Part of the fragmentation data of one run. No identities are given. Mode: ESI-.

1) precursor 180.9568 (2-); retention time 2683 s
<peaks>
(56.6233, 22)
(59.0133, 459)
(88.7734, 23)
(92.9770, 1000)
(111.7181, 25)
(119.4942, 21)
(136.9670, 567)
(137.8167, 21)
(190.0571, 25)
(203.6922, 24)
</peaks>

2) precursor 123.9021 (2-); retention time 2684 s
<peaks>
(123.9021, 1000)
(124.0073, 8)
</peaks>

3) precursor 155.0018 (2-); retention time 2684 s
<peaks>
(57.9751, 366)
(59.0133, 188)
(91.6320, 416)
(91.6347, 212)
(96.8929, 198)
(111.0818, 204)
(119.2443, 201)
(137.0612, 196)
(139.8925, 1000)
(141.5354, 211)
</peaks>

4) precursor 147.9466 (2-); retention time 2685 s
<peaks>
(59.0132, 28)
(103.9567, 1000)
(147.9467, 30)
</peaks>

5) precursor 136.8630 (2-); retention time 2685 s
<peaks>
(59.0133, 188)
(88.8927, 6)
(89.0663, 6)
(91.6326, 7)
(92.9770, 173)
(93.0345, 31)
(94.9806, 29)
(108.7906, 6)
(119.0170, 9)
(136.8629, 1000)
</peaks>

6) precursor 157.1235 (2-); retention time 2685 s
<peaks>
(57.9751, 81)
(59.0132, 33)
(97.0659, 40)
(112.9226, 534)
(113.0971, 70)
(139.0762, 26)
(141.8906, 69)
(142.8914, 26)
(157.1235, 1000)
(159.6778, 19)
</peaks>

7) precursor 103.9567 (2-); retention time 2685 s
<peaks>
(50.8181, 26)
(52.3603, 26)
(53.8688, 24)
(56.2197, 31)
(59.2041, 26)
(62.5857, 25)
(64.7467, 29)
(66.3770, 24)
(69.2662, 34)
(103.9568, 1000)
</peaks>

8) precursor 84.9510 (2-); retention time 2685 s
<peaks>
(68.9558, 51)
(84.9510, 1000)
</peaks>

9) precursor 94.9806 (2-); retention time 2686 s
<peaks>
(76.9697, 1000)
(94.9806, 553)
</peaks>

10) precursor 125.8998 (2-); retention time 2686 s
<peaks>
(125.8999, 1000)
(125.9289, 34)
</peaks>

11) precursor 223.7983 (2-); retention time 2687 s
<peaks>
(123.9021, 1000)
(125.8999, 888)
(126.0562, 29)
(223.7984, 267)
</peaks>

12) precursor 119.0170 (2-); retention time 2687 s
<peaks>
(60.9745, 29)
(76.9697, 373)
(94.9806, 133)
(101.0064, 42)
(117.0016, 17)
(119.0171, 1000)
(137.0278, 19)
</peaks>

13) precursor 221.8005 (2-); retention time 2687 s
<peaks>
(123.9021, 1000)
(221.8007, 130)
</peaks>

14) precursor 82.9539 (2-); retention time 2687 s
<peaks>
(66.9588, 67)
(82.9539, 1000)
</peaks>

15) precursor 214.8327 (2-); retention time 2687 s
<peaks>
(59.0133, 21)
(114.9364, 1000)
(116.9346, 500)
(122.8944, 105)
(123.9023, 131)
(125.9000, 225)
(168.8873, 20)
(186.8979, 57)
(214.8328, 188)
</peaks>

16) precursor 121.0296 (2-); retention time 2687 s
<peaks>
(50.5636, 9)
(62.2397, 8)
(65.5051, 9)
(66.0203, 9)
(66.3514, 8)
(67.7976, 9)
(78.9665, 12)
(81.2711, 11)
(96.9776, 10)
(121.0296, 1000)
</peaks>

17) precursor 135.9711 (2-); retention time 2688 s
<peaks>
(79.4348, 12)
(80.9649, 113)
(86.2029, 13)
(91.6321, 13)
(103.7619, 13)
(105.9604, 20)
(108.0451, 15)
(109.9420, 55)
(117.0178, 13)
(135.9711, 1000)
</peaks>

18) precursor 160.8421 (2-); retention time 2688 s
<peaks>
(72.1773, 13)
(101.7931, 14)
(111.2522, 16)
(116.9177, 35)
(121.7889, 13)
(125.8998, 28)
(145.8910, 116)
(152.1977, 13)
(157.0634, 15)
(160.8422, 1000)
</peaks>

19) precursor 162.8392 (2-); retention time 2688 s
<peaks>
(78.7056, 15)
(84.1184, 14)
(105.4033, 15)
(116.5702, 17)
(119.0503, 81)
(121.0658, 16)
(131.8610, 15)
(146.4458, 14)
(147.8930, 34)
(162.8392, 1000)
</peaks>

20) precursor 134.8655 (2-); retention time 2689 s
<peaks>
(134.8655, 1000)
(135.0451, 17)
(135.0507, 10)
</peaks>

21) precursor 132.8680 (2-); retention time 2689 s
<peaks>
(132.8680, 1000)
(132.9295, 25)
</peaks>

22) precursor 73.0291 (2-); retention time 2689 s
<peaks>
(51.0435, 8)
(53.3013, 8)
(59.0876, 7)
(73.0291, 1000)
(74.7957, 9)
(78.3644, 8)
(80.1055, 8)
(81.2983, 8)
(81.8799, 7)
(87.8287, 9)
</peaks>

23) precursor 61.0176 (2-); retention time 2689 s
<peaks>
(60.9926, 6)
(61.0176, 1000)
(61.9878, 9)
</peaks>

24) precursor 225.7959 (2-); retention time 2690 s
<peaks>
(123.9021, 313)
(125.9000, 1000)
(127.8974, 282)
(225.7959, 241)
</peaks>

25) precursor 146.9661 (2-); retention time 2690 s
<peaks>
(57.9751, 54)
(61.9879, 1000)
</peaks>

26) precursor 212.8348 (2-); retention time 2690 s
<peaks>
(114.9364, 1000)
(123.9021, 280)
(169.1236, 20)
(212.8353, 120)
</peaks>

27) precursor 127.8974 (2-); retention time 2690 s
<peaks>
(66.9558, 11)
(86.0245, 70)
(91.6320, 11)
(97.5143, 10)
(100.0403, 12)
(105.4919, 10)
(110.0690, 13)
(112.3020, 12)
(127.8974, 1000)
(142.7019, 10)
</peaks>

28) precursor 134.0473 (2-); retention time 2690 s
<peaks>
(70.4211, 11)
(91.2030, 13)
(107.0363, 105)
(134.0474, 1000)
(136.4424, 12)
(136.7562, 12)
(142.1489, 12)
</peaks>

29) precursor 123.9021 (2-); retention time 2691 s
<peaks>
(123.9021, 1000)
</peaks>

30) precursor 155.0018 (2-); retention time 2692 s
<peaks>
(57.9750, 359)
(92.5741, 171)
(111.0817, 231)
(113.0607, 297)
(114.2959, 198)
(119.5047, 162)
(124.0977, 176)
(130.4201, 166)
(130.4250, 169)
(139.8923, 1000)
</peaks>

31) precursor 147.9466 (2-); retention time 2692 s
<peaks>
(59.0133, 26)
(103.9567, 1000)
(147.9467, 37)
</peaks>

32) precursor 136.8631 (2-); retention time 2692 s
<peaks>
(59.0133, 153)
(76.9696, 6)
(92.9770, 172)
(93.0345, 34)
(94.9805, 27)
(100.2190, 7)
(109.0295, 7)
(136.8630, 1000)
(143.6466, 6)
(145.8627, 7)
</peaks>

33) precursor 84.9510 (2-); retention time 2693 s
<peaks>
(68.9559, 57)
(84.9510, 1000)
</peaks>

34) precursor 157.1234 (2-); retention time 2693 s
<peaks>
(57.9751, 44)
(59.0133, 38)
(61.9879, 20)
(97.0659, 21)
(112.9225, 536)
(113.0609, 37)
(113.0973, 21)
(139.0767, 79)
(141.8906, 31)
(157.1235, 1000)
</peaks>

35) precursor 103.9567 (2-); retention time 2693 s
<peaks>
(51.8461, 20)
(56.6679, 24)
(58.8032, 26)
(62.3773, 26)
(64.3963, 22)
(67.2262, 21)
(70.4198, 24)
(79.1139, 23)
(103.9568, 1000)
</peaks>

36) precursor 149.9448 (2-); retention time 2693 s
<peaks>
(105.9549, 1000)
(133.0156, 96)
(149.9448, 21)
</peaks>

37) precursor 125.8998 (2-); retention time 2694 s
<peaks>
(125.8999, 1000)
(125.9290, 37)
</peaks>

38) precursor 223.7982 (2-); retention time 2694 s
<peaks>
(123.9021, 1000)
(125.8999, 830)
(126.0563, 38)
(223.7982, 266)
</peaks>

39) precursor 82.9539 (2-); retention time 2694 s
<peaks>
(66.9588, 59)
(82.9539, 1000)
</peaks>

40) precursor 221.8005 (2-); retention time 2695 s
<peaks>
(123.9021, 1000)
(221.8007, 152)
</peaks>

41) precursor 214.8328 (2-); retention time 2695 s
<peaks>
(114.9364, 1000)
(116.9346, 521)
(122.8942, 64)
(123.9022, 181)
(125.9000, 265)
(186.8977, 47)
(197.1186, 22)
(214.8330, 133)
</peaks>

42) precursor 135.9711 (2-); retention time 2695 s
<peaks>
(57.7737, 11)
(80.9650, 81)
(91.6337, 18)
(97.6263, 11)
(105.9603, 20)
(108.0454, 20)
(109.9421, 21)
(124.7021, 11)
(126.0186, 12)
(135.9711, 1000)
</peaks>

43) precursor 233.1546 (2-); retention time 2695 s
<peaks>
(59.0133, 143)
(105.8468, 11)
(108.0218, 47)
(141.0019, 65)
(155.6377, 9)
(169.0659, 13)
(183.5748, 8)
(188.9856, 13)
(214.9144, 34)
(233.1548, 1000)
</peaks>

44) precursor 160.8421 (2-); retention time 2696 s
<peaks>
(61.3549, 23)
(116.9177, 113)
(125.9001, 46)
(126.2298, 24)
(126.5194, 25)
(131.0773, 23)
(132.6209, 23)
(145.8908, 166)
(160.8423, 1000)
(168.2748, 23)
</peaks>

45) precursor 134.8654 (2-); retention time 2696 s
<peaks>
(134.8655, 1000)
(135.0312, 5)
(135.0451, 21)
(135.0507, 10)
</peaks>

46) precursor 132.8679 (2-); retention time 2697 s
<peaks>
(132.8680, 1000)
(132.9294, 25)
</peaks>

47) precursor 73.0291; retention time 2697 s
<peaks>
(50.0131, 6)
(51.9370, 6)
(59.9459, 7)
(62.9833, 6)
(64.9952, 7)
(73.0291, 1000)
</peaks>

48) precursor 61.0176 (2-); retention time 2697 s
<peaks>
(59.5095, 5)
(61.0176, 1000)
</peaks>

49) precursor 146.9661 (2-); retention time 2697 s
<peaks>
(57.9751, 78)
(61.9879, 1000)
</peaks>

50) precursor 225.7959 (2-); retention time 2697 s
<peaks>
(123.9021, 320)
(125.8999, 1000)
(127.8974, 302)
(225.7959, 217)
</peaks>

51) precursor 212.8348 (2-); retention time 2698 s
<peaks>
(114.9363, 1000)
(123.9021, 312)
(212.8352, 128)
</peaks>

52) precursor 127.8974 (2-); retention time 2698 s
<peaks>
(59.7391, 14)
(69.0690, 12)
(81.4559, 10)
(84.0536, 10)
(84.3735, 10)
(86.0245, 25)
(91.6329, 15)
(97.5393, 11)
(127.8974, 1000)
(134.9938, 15)
</peaks>

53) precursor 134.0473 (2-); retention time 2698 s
<peaks>
(55.2245, 11)
(67.3933, 10)
(72.5835, 12)
(75.8646, 11)
(79.7478, 11)
(91.6330, 10)
(107.0364, 86)
(112.1743, 12)
(134.0473, 1000)
(154.4535, 12)
</peaks>

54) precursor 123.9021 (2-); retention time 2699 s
<peaks>
(123.9021, 1000)
</peaks>

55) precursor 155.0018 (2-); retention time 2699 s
<peaks>
(50.9613, 211)
(66.1852, 206)
(73.3029, 205)
(85.0289, 204)
(99.6757, 251)
(111.0816, 261)
(113.0608, 376)
(130.1524, 232)
(137.0611, 333)
(139.8923, 1000)
</peaks>

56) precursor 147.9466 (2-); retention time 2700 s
<peaks>
(59.0132, 27)
(91.6339, 20)
(103.9567, 1000)
(147.9468, 35)
</peaks>

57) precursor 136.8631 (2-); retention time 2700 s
<peaks>
(59.0133, 174)
(65.9238, 8)
(76.9697, 9)
(79.9574, 7)
(84.7429, 7)
(92.9770, 154)
(93.0346, 52)
(94.9806, 28)
(95.0502, 9)
(136.8629, 1000)
</peaks>

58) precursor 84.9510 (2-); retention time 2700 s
<peaks>
(68.9559, 74)
(84.9510, 1000)
</peaks>

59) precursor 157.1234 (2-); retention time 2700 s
<peaks>
(57.9751, 45)
(59.0133, 43)
(91.6335, 22)
(97.0659, 30)
(112.9225, 599)
(113.0608, 36)
(113.0975, 33)
(139.0764, 90)
(141.8904, 45)
(157.1235, 1000)
</peaks>

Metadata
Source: Mus musculus
MS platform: Thermo Exactive Plus Orbitrap
Method: HILIC, negative mode
Time: 9 h
Genotype: wild type
Material: bone marrow-derived macrophages
Treatment: cystine starvation
Run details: chromatography: HILIC; XBridge BEH Amide (150 x 2.1mm, 2.5um)
Project: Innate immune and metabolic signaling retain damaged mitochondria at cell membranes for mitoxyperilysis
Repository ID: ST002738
